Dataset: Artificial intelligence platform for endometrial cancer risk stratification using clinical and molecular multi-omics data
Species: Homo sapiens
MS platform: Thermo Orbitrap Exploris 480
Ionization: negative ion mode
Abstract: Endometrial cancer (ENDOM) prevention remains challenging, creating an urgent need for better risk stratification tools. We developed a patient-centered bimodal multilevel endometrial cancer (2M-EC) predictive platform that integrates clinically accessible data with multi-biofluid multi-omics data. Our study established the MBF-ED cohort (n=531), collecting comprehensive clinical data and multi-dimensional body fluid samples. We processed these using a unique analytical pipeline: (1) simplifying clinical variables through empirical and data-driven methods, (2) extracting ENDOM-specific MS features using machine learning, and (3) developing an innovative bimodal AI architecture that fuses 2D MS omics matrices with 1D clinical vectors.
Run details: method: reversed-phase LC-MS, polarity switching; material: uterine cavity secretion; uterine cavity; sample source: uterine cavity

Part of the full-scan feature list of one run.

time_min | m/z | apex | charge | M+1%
7.75 | 447.312 | 4.7e5 | - | -
7.75 | 231.175 | 4.7e5 | - | -
7.76 | 376.226 | 1.3e6 | 1 | 33
7.76 | 116.921 | 9.6e5 | - | -
7.76 | 473.290 | 8.6e5 | 1 | 28
7.76 | 232.171 | 5.3e5 | - | -
7.76 | 451.307 | 4.3e5 | - | -
7.77 | 101.934 | 1.6e6 | - | -
7.77 | 403.285 | 1.3e6 | 1 | 27
7.77 | 447.275 | 1.3e6 | 1 | 30
7.77 | 331.189 | 8.4e5 | - | -
7.77 | 317.133 | 4.3e5 | - | -
7.78 | 343.249 | 2.7e6 | 1 | 21
7.78 | 297.207 | 5.2e5 | - | -
7.79 | 315.254 | 2.3e6 | 1 | 22
7.79 | 427.285 | 1.3e6 | 1 | 31
7.79 | 313.181 | 5.0e5 | - | -
7.80 | 255.197 | 5.3e5 | - | -
7.81 | 230.155 | 1.4e6 | 1 | 17
7.81 | 448.934 | 8.3e5 | - | -
7.81 | 347.163 | 7.6e5 | 1 | 19
7.83 | 307.189 | 1.9e6 | 1 | 18
7.83 | 397.223 | 1.1e6 | 1 | 21
7.83 | 265.141 | 8.1e5 | - | -
7.83 | 419.316 | 7.8e5 | 1 | 21
7.83 | 267.197 | 7.1e5 | 1 | 18
7.83 | 401.306 | 5.3e5 | 1 | 24
7.84 | 253.217 | 1.9e6 | 1 | 17
7.84 | 223.134 | 1.9e6 | - | -
7.84 | 463.307 | 1.6e6 | 1 | 32
7.84 | 357.207 | 1.2e6 | 1 | 21
7.84 | 116.921 | 9.3e5 | - | -
7.85 | 275.165 | 1.4e6 | 1 | 15
7.85 | 600.331 | 1.2e6 | 1 | 37
7.85 | 526.293 | 9.4e5 | 1 | 31
7.86 | 241.181 | 1.4e6 | 1 | 17
7.87 | 239.165 | 1.8e6 | 1 | 16
7.88 | 239.126 | 1.9e6 | 1 | 12
7.88 | 306.117 | 1.9e6 | - | -
7.88 | 248.165 | 1.9e6 | 1 | 21
7.88 | 256.117 | 1.8e6 | - | -
7.88 | 365.267 | 1.2e6 | - | -
7.88 | 277.142 | 9.5e5 | - | -
7.88 | 229.097 | 7.5e5 | - | -
7.88 | 407.164 | 7.5e5 | - | -
7.88 | 296.231 | 6.1e5 | - | -
7.88 | 280.116 | 5.4e5 | - | -
7.88 | 335.145 | 5.1e5 | - | -
7.89 | 215.165 | 2.9e6 | 1 | 13
7.89 | 116.921 | 1.1e6 | - | -
7.89 | 339.254 | 1.1e6 | 1 | 23
7.89 | 220.171 | 8.8e5 | - | -
7.89 | 502.293 | 6.5e5 | - | -
7.89 | 576.330 | 5.6e5 | - | -
7.90 | 269.212 | 4.6e6 | 1 | 16
7.90 | 343.228 | 2.6e6 | 1 | 24
7.90 | 101.934 | 1.9e6 | - | -
7.90 | 74.025 | 1.3e6 | - | -
7.91 | 315.254 | 3.2e6 | 1 | 19
7.91 | 280.622 | 2.0e6 | 2 | 39
7.91 | 307.122 | 1.1e6 | 1 | 21
7.91 | 319.228 | 1.0e6 | - | -
7.92 | 435.311 | 9.5e5 | 1 | 35
7.92 | 303.233 | 8.3e5 | 1 | 24
7.93 | 511.304 | 2.5e6 | 1 | 33
7.93 | 288.106 | 1.3e6 | 1 | 16
7.93 | 116.921 | 1.1e6 | - | -
7.93 | 514.278 | 1.1e6 | 1 | 36
7.93 | 353.231 | 9.1e5 | 1 | 20
7.93 | 497.289 | 7.5e5 | - | -
7.93 | 455.247 | 6.7e5 | 1 | 26
7.93 | 487.260 | 4.7e5 | - | -
7.95 | 337.133 | 2.4e6 | 1 | 20
7.95 | 513.321 | 1.1e6 | 1 | 30
7.95 | 361.275 | 9.1e5 | 1 | 21
7.95 | 237.116 | 6.5e5 | - | -
7.95 | 322.148 | 4.8e5 | - | -
7.95 | 281.212 | 4.4e5 | - | -
7.96 | 452.278 | 3.4e6 | 1 | 25
7.96 | 526.315 | 3.3e6 | 1 | 27
7.96 | 328.162 | 1.1e6 | 2 | 53
7.96 | 359.223 | 6.5e5 | 1 | 23
7.96 | 246.150 | 5.6e5 | - | -
7.97 | 474.262 | 1.1e6 | 1 | 27
7.97 | 256.192 | 8.2e5 | - | -
7.97 | 497.946 | 5.5e5 | - | -
7.97 | 213.150 | 4.8e5 | - | -
7.97 | 1199.773 | 4.6e5 | - | -
7.98 | 275.165 | 9.7e5 | - | -
7.99 | 462.963 | 1.3e6 | - | -
8.00 | 1155.747 | 7.3e5 | 1 | 65
8.00 | 1145.718 | 6.8e5 | 1 | 59
8.00 | 284.223 | 5.5e5 | - | -
8.00 | 1172.745 | 5.3e5 | 1 | 68
8.01 | 307.177 | 1.2e6 | - | -
8.01 | 317.212 | 4.9e5 | - | -
8.01 | 373.274 | 4.7e5 | - | -
8.01 | 535.400 | 4.5e5 | 1 | 35
8.02 | 237.150 | 2.2e6 | 1 | 16
8.02 | 207.139 | 1.5e6 | - | -
8.02 | 1111.720 | 1.3e6 | 1 | 63
8.02 | 1101.691 | 1.2e6 | 1 | 55
8.02 | 1128.716 | 7.2e5 | 1 | 72
8.02 | 427.285 | 5.8e5 | 1 | 35
8.02 | 125.083 | 4.8e5 | - | -
8.03 | 333.205 | 4.0e6 | 1 | 19
8.03 | 435.102 | 3.1e6 | 1 | 28
8.03 | 277.145 | 9.7e5 | - | -
8.03 | 243.197 | 5.0e5 | - | -
8.03 | 377.231 | 4.4e5 | - | -
8.05 | 293.212 | 3.3e6 | 1 | 19
8.05 | 1067.694 | 2.0e6 | 1 | 57
8.05 | 1057.665 | 1.5e6 | 1 | 72
8.05 | 424.247 | 1.0e6 | - | -
8.05 | 120.191 | 7.9e5 | - | -
8.05 | 1085.685 | 7.4e5 | 1 | 38
8.05 | 277.217 | 6.0e5 | - | -
8.05 | 120.303 | 4.4e5 | - | -
8.06 | 263.150 | 3.0e6 | - | -
8.06 | 321.244 | 5.3e5 | - | -
8.07 | 1023.667 | 2.7e6 | 1 | 57
8.07 | 1013.639 | 2.3e6 | 1 | 56
8.07 | 115.300 | 1.3e6 | - | -
8.07 | 1040.658 | 1.1e6 | 1 | 71
8.07 | 115.411 | 7.3e5 | - | -
8.08 | 629.321 | 1.7e6 | 1 | 37
8.08 | 451.306 | 6.1e5 | - | -
8.08 | 602.301 | 5.7e5 | - | -
8.08 | 708.349 | 4.7e5 | - | -
8.09 | 979.641 | 4.2e6 | 1 | 50
8.09 | 110.408 | 2.0e6 | - | -
8.09 | 996.628 | 1.5e6 | 1 | 60
8.09 | 612.330 | 1.4e6 | 1 | 29
8.09 | 299.223 | 1.1e6 | - | -
8.09 | 112.986 | 1.0e6 | - | -
8.09 | 110.519 | 9.8e5 | - | -
8.09 | 877.572 | 7.1e5 | - | -
8.09 | 286.185 | 5.3e5 | - | -
8.09 | 345.243 | 5.3e5 | - | -
8.09 | 276.161 | 4.6e5 | - | -
8.10 | 337.238 | 2.8e6 | 1 | 22
8.10 | 969.612 | 2.7e6 | 1 | 49
8.10 | 319.228 | 2.1e6 | - | -
8.10 | 239.144 | 1.1e6 | - | -
8.10 | 538.315 | 7.2e5 | - | -
8.11 | 267.197 | 4.1e6 | 1 | 14
8.11 | 149.010 | 1.6e6 | - | -
8.11 | 487.327 | 1.2e6 | 1 | 33
8.11 | 833.548 | 8.4e5 | 1 | 33
8.11 | 555.304 | 8.3e5 | - | -
8.11 | 209.155 | 7.1e5 | - | -
8.11 | 361.238 | 6.0e5 | - | -
8.12 | 935.615 | 4.6e6 | 1 | 46
8.12 | 925.587 | 2.8e6 | 1 | 53
8.12 | 105.516 | 2.2e6 | - | -
8.12 | 225.128 | 2.0e6 | - | -
8.12 | 105.627 | 1.1e6 | - | -
8.12 | 564.330 | 1.1e6 | - | -
8.12 | 166.040 | 7.9e5 | - | -
8.13 | 505.313 | 1.7e6 | - | -
8.13 | 570.341 | 1.5e6 | - | -
8.13 | 952.601 | 1.3e6 | 1 | 64
8.13 | 496.305 | 8.3e5 | - | -
8.13 | 282.132 | 6.5e5 | - | -
8.13 | 251.060 | 6.2e5 | - | -
8.13 | 275.150 | 4.8e5 | - | -
8.14 | 337.133 | 4.4e6 | 1 | 22
8.14 | 295.122 | 4.1e6 | 1 | 18
8.14 | 881.560 | 3.9e6 | 1 | 38
8.14 | 279.091 | 3.4e6 | 1 | 14
8.14 | 100.735 | 1.3e6 | - | -
8.14 | 279.158 | 1.2e6 | - | -
8.14 | 253.217 | 1.2e6 | 1 | 21
8.14 | 789.520 | 9.7e5 | 1 | 38
8.14 | 353.248 | 8.3e5 | - | -
8.14 | 265.181 | 7.9e5 | - | -
8.14 | 508.341 | 5.3e5 | - | -
8.14 | 225.060 | 5.1e5 | - | -
8.14 | 379.180 | 4.9e5 | - | -
8.16 | 606.281 | 2.5e6 | 1 | 30
8.16 | 609.256 | 2.3e6 | 1 | 31
8.16 | 908.576 | 1.7e6 | 1 | 60
8.16 | 323.223 | 1.2e6 | - | -
8.16 | 592.266 | 1.1e6 | - | -
8.16 | 582.237 | 7.0e5 | - | -
8.16 | 1043.609 | 5.7e5 | - | -
8.17 | 327.233 | 3.6e6 | 1 | 23
8.17 | 605.321 | 3.5e6 | 1 | 23
8.17 | 588.331 | 3.4e6 | 1 | 38
8.17 | 277.144 | 3.3e6 | 1 | 18
8.17 | 1067.610 | 1.1e6 | 1 | 72
8.17 | 745.495 | 1.1e6 | 1 | 46
8.17 | 117.929 | 8.8e5 | - | -
8.17 | 630.341 | 6.2e5 | - | -
8.17 | 320.231 | 6.0e5 | - | -
8.17 | 580.300 | 5.7e5 | - | -
8.17 | 684.349 | 4.7e5 | - | -
8.18 | 837.534 | 3.9e6 | 1 | 43
8.18 | 552.273 | 3.8e6 | 1 | 31
8.18 | 89.024 | 3.7e6 | - | -
8.18 | 298.247 | 2.7e6 | - | -
8.18 | 864.550 | 1.5e6 | 1 | 60
8.18 | 95.844 | 1.5e6 | - | -
8.18 | 578.302 | 1.4e6 | - | -
8.18 | 591.353 | 7.2e5 | - | -
8.18 | 234.150 | 6.9e5 | - | -
8.18 | 365.231 | 4.6e5 | - | -
8.19 | 289.181 | 3.0e6 | 1 | 19
8.20 | 701.469 | 1.1e6 | 1 | 41
8.20 | 267.158 | 7.1e5 | - | -
8.20 | 1044.612 | 5.1e5 | - | -
8.20 | 495.332 | 4.6e5 | - | -
8.21 | 115.076 | 4.5e6 | - | -
8.21 | 793.508 | 3.6e6 | 1 | 51
8.21 | 90.840 | 3.3e6 | - | -
8.21 | 554.301 | 2.6e6 | 1 | 32
8.21 | 453.322 | 1.8e6 | 1 | 35
8.21 | 90.952 | 1.4e6 | - | -
8.21 | 660.349 | 8.7e5 | - | -
8.21 | 433.236 | 6.8e5 | - | -
8.21 | 361.274 | 4.8e5 | - | -
8.21 | 475.305 | 4.7e5 | - | -
8.22 | 820.521 | 1.3e6 | 1 | 52
8.22 | 1097.678 | 1.0e6 | - | -
8.22 | 657.442 | 9.6e5 | - | -
8.22 | 321.243 | 7.4e5 | - | -
8.22 | 519.273 | 6.6e5 | - | -
8.22 | 497.348 | 5.2e5 | - | -
8.22 | 285.243 | 5.1e5 | - | -
8.23 | 1019.609 | 4.6e6 | 1 | 66
8.23 | 628.362 | 1.5e6 | 1 | 61
8.23 | 554.325 | 1.2e6 | - | -
8.23 | 126.905 | 8.5e5 | - | -
8.23 | 858.525 | 6.9e5 | - | -
8.24 | 582.281 | 4.5e6 | 1 | 36
8.24 | 585.255 | 4.3e6 | 1 | 45
8.24 | 89.024 | 3.8e6 | - | -
8.24 | 481.353 | 3.7e6 | 1 | 33
8.24 | 749.482 | 3.6e6 | 1 | 55
8.24 | 85.948 | 3.1e6 | - | -
8.24 | 540.330 | 2.5e6 | 1 | 29
8.24 | 466.294 | 2.3e6 | 1 | 31
8.24 | 568.265 | 1.8e6 | - | -
8.24 | 136.892 | 1.5e6 | - | -
8.24 | 776.498 | 1.4e6 | - | -
8.24 | 189.128 | 1.3e6 | - | -
8.24 | 86.060 | 1.2e6 | - | -
8.24 | 600.203 | 9.2e5 | - | -
8.24 | 558.236 | 8.9e5 | - | -
8.24 | 196.038 | 6.8e5 | - | -
8.24 | 842.545 | 5.7e5 | - | -
8.24 | 129.019 | 4.3e5 | - | -
8.25 | 129.976 | 5.3e5 | - | -
8.25 | 211.850 | 5.2e5 | - | -
8.25 | 88.988 | 5.0e5 | - | -
8.27 | 543.390 | 1.0e6 | - | -
8.27 | 814.498 | 9.0e5 | - | -
8.27 | 613.416 | 8.5e5 | - | -
8.27 | 503.336 | 7.6e5 | - | -
8.28 | 715.484 | 4.5e6 | 1 | 41
8.28 | 705.455 | 4.1e6 | 1 | 43
8.28 | 243.196 | 2.8e6 | - | -
8.28 | 81.056 | 2.7e6 | - | -
8.28 | 512.960 | 1.5e6 | - | -
8.28 | 81.168 | 1.0e6 | - | -
8.28 | 357.265 | 7.4e5 | - | -
8.28 | 203.180 | 6.5e5 | - | -
8.28 | 732.473 | 5.9e5 | - | -
8.28 | 869.563 | 5.8e5 | - | -
8.28 | 827.563 | 5.6e5 | - | -
8.28 | 433.295 | 4.8e5 | - | -
8.28 | 521.348 | 4.4e5 | - | -
8.29 | 235.170 | 2.5e6 | - | -
8.29 | 555.339 | 2.4e6 | - | -
8.29 | 349.238 | 1.4e6 | - | -
8.29 | 307.122 | 1.3e6 | - | -
8.29 | 457.317 | 8.9e5 | - | -
8.29 | 191.057 | 8.2e5 | - | -
8.29 | 122.033 | 4.9e5 | - | -
8.29 | 315.175 | 4.3e5 | - | -
8.30 | 561.255 | 3.6e6 | 1 | 30
8.30 | 558.281 | 2.2e6 | 1 | 24
8.30 | 770.472 | 1.3e6 | 1 | 29
8.30 | 249.149 | 1.2e6 | - | -
8.30 | 544.266 | 1.0e6 | - | -
8.30 | 534.235 | 9.8e5 | - | -
8.30 | 234.103 | 9.4e5 | - | -
8.30 | 569.391 | 7.9e5 | - | -
8.30 | 714.508 | 7.8e5 | - | -
8.30 | 84.991 | 7.5e5 | - | -
8.30 | 87.009 | 6.5e5 | - | -
8.30 | 283.228 | 6.0e5 | - | -
8.30 | 477.321 | 6.0e5 | - | -
8.30 | 147.963 | 4.8e5 | - | -
8.30 | 551.395 | 4.3e5 | - | -
8.31 | 671.458 | 2.8e6 | 1 | 36
8.31 | 329.248 | 2.0e6 | 1 | 22
8.31 | 76.165 | 2.0e6 | - | -
8.31 | 363.254 | 1.4e6 | - | -
8.31 | 325.238 | 1.2e6 | 1 | 20
8.31 | 608.296 | 8.4e5 | - | -
8.31 | 119.947 | 8.2e5 | - | -
8.31 | 76.276 | 7.4e5 | - | -
8.31 | 576.203 | 6.7e5 | - | -
8.32 | 661.429 | 2.8e6 | 1 | 52
8.32 | 405.264 | 2.6e6 | 1 | 25
8.32 | 867.594 | 1.9e6 | - | -
8.32 | 271.228 | 1.7e6 | - | -
8.32 | 726.446 | 1.3e6 | 1 | 45
8.32 | 554.287 | 1.3e6 | 1 | 37
8.32 | 611.271 | 1.1e6 | - | -
8.32 | 504.273 | 1.1e6 | - | -
8.32 | 483.369 | 7.8e5 | - | -
8.32 | 852.574 | 6.8e5 | - | -
8.32 | 259.010 | 6.1e5 | - | -
8.32 | 263.165 | 5.9e5 | - | -
8.32 | 645.459 | 5.2e5 | - | -
8.33 | 335.220 | 3.1e6 | - | -
8.33 | 766.539 | 3.0e6 | 1 | 43
8.33 | 305.173 | 2.0e6 | - | -
8.33 | 291.158 | 1.4e6 | - | -
8.33 | 792.558 | 1.4e6 | 1 | 45
8.33 | 438.262 | 1.2e6 | - | -
8.33 | 308.148 | 9.7e5 | - | -
8.33 | 317.212 | 8.5e5 | - | -
8.33 | 243.953 | 7.3e5 | - | -
8.33 | 185.911 | 5.3e5 | - | -
8.34 | 239.144 | 3.2e6 | 1 | 22
8.34 | 99.926 | 1.7e6 | - | -
8.34 | 682.420 | 1.5e6 | 1 | 37
8.34 | 71.273 | 1.4e6 | - | -
8.34 | 223.985 | 1.2e6 | - | -
8.34 | 343.228 | 8.3e5 | - | -
8.34 | 713.444 | 8.0e5 | - | -
8.34 | 492.310 | 7.9e5 | - | -
8.34 | 283.137 | 5.2e5 | - | -
8.34 | 255.197 | 4.8e5 | - | -
8.34 | 71.384 | 4.7e5 | - | -
8.35 | 121.029 | 3.3e6 | - | -
8.35 | 617.403 | 2.5e6 | 1 | 29
8.35 | 627.432 | 1.7e6 | 1 | 32
8.35 | 710.469 | 6.2e5 | - | -
8.36 | 826.559 | 8.9e5 | - | -
8.36 | 843.549 | 7.6e5 | 1 | 61
8.36 | 148.970 | 6.5e5 | - | -
8.36 | 601.433 | 5.0e5 | - | -
8.36 | 508.341 | 4.4e5 | - | -
8.38 | 638.394 | 1.5e6 | 1 | 36
8.38 | 590.346 | 1.1e6 | 1 | 27
8.38 | 607.337 | 9.2e5 | - | -
8.38 | 666.443 | 7.0e5 | - | -
8.38 | 903.589 | 6.3e5 | 1 | 56
8.38 | 434.268 | 5.5e5 | - | -
8.38 | 290.179 | 5.1e5 | - | -
8.38 | 385.236 | 4.3e5 | - | -
8.39 | 319.264 | 2.1e6 | - | -
8.39 | 380.257 | 1.7e6 | - | -
8.39 | 669.417 | 8.5e5 | - | -
8.39 | 628.362 | 7.8e5 | 1 | 31
8.39 | 583.407 | 5.5e5 | - | -
8.39 | 575.374 | 5.1e5 | - | -
8.40 | 309.184 | 2.4e6 | 1 | 20
8.40 | 573.377 | 1.4e6 | - | -
8.40 | 594.368 | 1.3e6 | 1 | 43
8.40 | 859.563 | 9.7e5 | 1 | 43
8.41 | 530.302 | 2.0e6 | 1 | 26
8.41 | 320.133 | 1.5e6 | - | -
8.42 | 553.395 | 4.3e6 | - | -
8.42 | 815.537 | 1.6e6 | 1 | 47
8.42 | 464.278 | 1.4e6 | - | -
8.42 | 625.392 | 1.2e6 | 1 | 33
8.42 | 593.300 | 5.4e5 | - | -
8.43 | 121.029 | 3.6e6 | - | -
8.43 | 269.212 | 2.7e6 | 1 | 19
8.43 | 99.926 | 2.3e6 | - | -
8.43 | 96.960 | 1.7e6 | - | -
8.43 | 550.342 | 1.7e6 | 1 | 33
8.43 | 791.564 | 9.7e5 | - | -
8.43 | 497.348 | 8.6e5 | - | -
8.43 | 485.326 | 6.3e5 | - | -
8.43 | 327.176 | 5.5e5 | - | -
8.43 | 513.381 | 4.9e5 | - | -
8.44 | 211.170 | 4.5e6 | 1 | 12
8.44 | 866.591 | 3.4e6 | - | -
8.44 | 161.914 | 3.1e6 | - | -
8.44 | 841.579 | 3.0e6 | - | -
8.44 | 771.510 | 2.2e6 | 1 | 51
8.44 | 271.228 | 2.1e6 | 1 | 19
8.44 | 249.186 | 1.8e6 | - | -
8.44 | 111.009 | 1.1e6 | - | -
8.44 | 174.861 | 1.0e6 | - | -
8.44 | 398.266 | 9.8e5 | - | -
8.44 | 208.849 | 7.8e5 | - | -
8.44 | 412.281 | 6.9e5 | - | -
8.44 | 323.259 | 6.8e5 | - | -
8.44 | 529.352 | 6.5e5 | - | -
8.44 | 182.857 | 5.3e5 | - | -
8.44 | 549.380 | 4.4e5 | - | -
8.45 | 289.217 | 1.8e6 | - | -
8.45 | 347.172 | 1.5e6 | - | -
